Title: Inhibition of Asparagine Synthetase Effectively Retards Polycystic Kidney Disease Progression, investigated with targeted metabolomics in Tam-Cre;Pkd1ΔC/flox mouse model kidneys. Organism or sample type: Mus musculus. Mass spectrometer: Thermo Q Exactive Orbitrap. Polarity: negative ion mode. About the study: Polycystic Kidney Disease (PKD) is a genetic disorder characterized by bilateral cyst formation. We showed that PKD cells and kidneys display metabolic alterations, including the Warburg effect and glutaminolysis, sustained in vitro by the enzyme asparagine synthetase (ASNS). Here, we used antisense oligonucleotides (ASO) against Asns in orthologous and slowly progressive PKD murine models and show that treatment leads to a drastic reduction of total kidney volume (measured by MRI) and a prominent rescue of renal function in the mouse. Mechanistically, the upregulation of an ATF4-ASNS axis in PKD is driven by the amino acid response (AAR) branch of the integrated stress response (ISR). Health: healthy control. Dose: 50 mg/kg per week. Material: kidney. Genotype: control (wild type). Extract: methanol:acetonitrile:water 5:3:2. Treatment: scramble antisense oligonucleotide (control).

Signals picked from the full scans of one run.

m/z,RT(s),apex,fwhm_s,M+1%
389.325,173,3.5e5,5,-
327.254,173,1.4e5,2,-
842.586,173,1.1e5,7,-
899.565,173,9.6e4,4,-
677.449,173,6.5e4,14,-
389.292,173,4.5e5,11,-
485.348,173,2.0e5,1,20
112.988,173,1.1e5,2,-
95.728,173,9.2e4,5,-
415.307,173,1.5e5,2,-
309.174,173,6.9e4,4,-
733.503,173,6.3e4,5,-
106.041,174,6.9e5,3,-
389.325,174,3.8e5,4,-
99.020,174,9.5e4,2,-
299.150,174,7.3e4,2,-
597.529,174,5.5e5,4,41
311.296,174,5.2e5,5,28
381.338,174,1.8e5,2,-
762.585,174,1.3e5,21,-
741.625,174,9.7e4,2,-
313.165,174,7.2e4,3,-
521.397,174,7.0e4,6,-
820.598,174,6.0e4,4,-
377.300,174,2.8e5,13,-
136.863,174,1.4e5,2,-
255.088,174,1.2e5,22,-
867.594,174,1.0e5,20,-
923.493,174,7.3e4,2,-
393.287,174,7.0e4,2,-
84.947,174,6.4e4,19,-
213.077,175,9.2e4,9,-
136.863,175,1.6e5,3,-
641.591,175,1.2e5,5,-
513.355,175,7.6e4,3,-
136.991,175,6.6e4,4,-
389.278,175,6.5e4,2,-
715.492,175,6.2e4,12,-
389.296,176,4.3e5,10,-
399.097,176,2.0e5,2,20
389.335,176,1.2e5,4,-
741.508,176,2.2e5,7,-
635.544,176,6.8e4,2,-
155.002,176,4.6e5,31,-
459.119,176,1.1e5,2,-
393.312,176,7.1e4,8,-
80.917,177,5.3e5,14,-
305.249,177,4.0e5,2,22
327.180,177,6.9e4,3,-
271.228,177,6.4e4,9,-
306.197,177,6.2e4,10,-
445.336,177,6.2e4,9,-
160.937,177,1.2e5,4,-
387.294,177,8.0e4,16,-
133.992,177,7.7e4,8,-
840.576,177,5.2e5,21,-
389.326,177,4.5e5,6,18
661.560,177,1.9e5,1,41
759.518,177,1.8e5,3,33
367.269,177,1.5e5,17,-
851.564,177,1.5e5,1,-
742.511,177,9.3e4,12,-
330.292,177,7.5e4,22,-
792.553,177,7.3e4,10,-
307.194,177,7.2e4,9,-
240.077,177,7.0e4,19,-
821.567,177,6.5e4,2,-
838.560,177,6.5e4,9,-
487.419,177,6.2e4,12,-
816.532,177,1.1e5,4,-
106.041,178,5.8e5,2,-
83.025,178,5.2e5,2,-
367.270,178,9.3e4,2,-
97.066,178,1.3e5,3,-
337.311,178,7.8e4,5,-
243.124,178,6.1e4,8,-
78.919,179,5.4e5,31,-
366.222,179,1.5e5,6,-
389.335,179,7.1e4,2,-
159.939,179,5.2e5,2,13
341.270,179,5.4e5,2,18
539.326,179,1.1e5,2,-
439.379,179,7.3e4,3,-
499.364,180,2.1e5,2,40
797.534,180,1.9e5,4,57
389.331,180,1.8e5,14,-
775.548,180,1.5e5,5,-
671.565,180,9.6e4,2,-
140.986,180,8.8e4,3,-
375.278,180,8.4e4,3,-
677.449,180,7.8e4,2,-
389.282,180,6.9e4,2,-
785.670,180,6.1e4,3,-
367.215,180,1.0e5,11,-
145.051,180,8.0e4,3,-
612.386,180,7.9e4,5,-
174.049,180,7.3e4,2,-
143.035,180,7.2e4,17,-
301.129,180,7.2e4,3,-
714.508,180,6.7e4,2,-
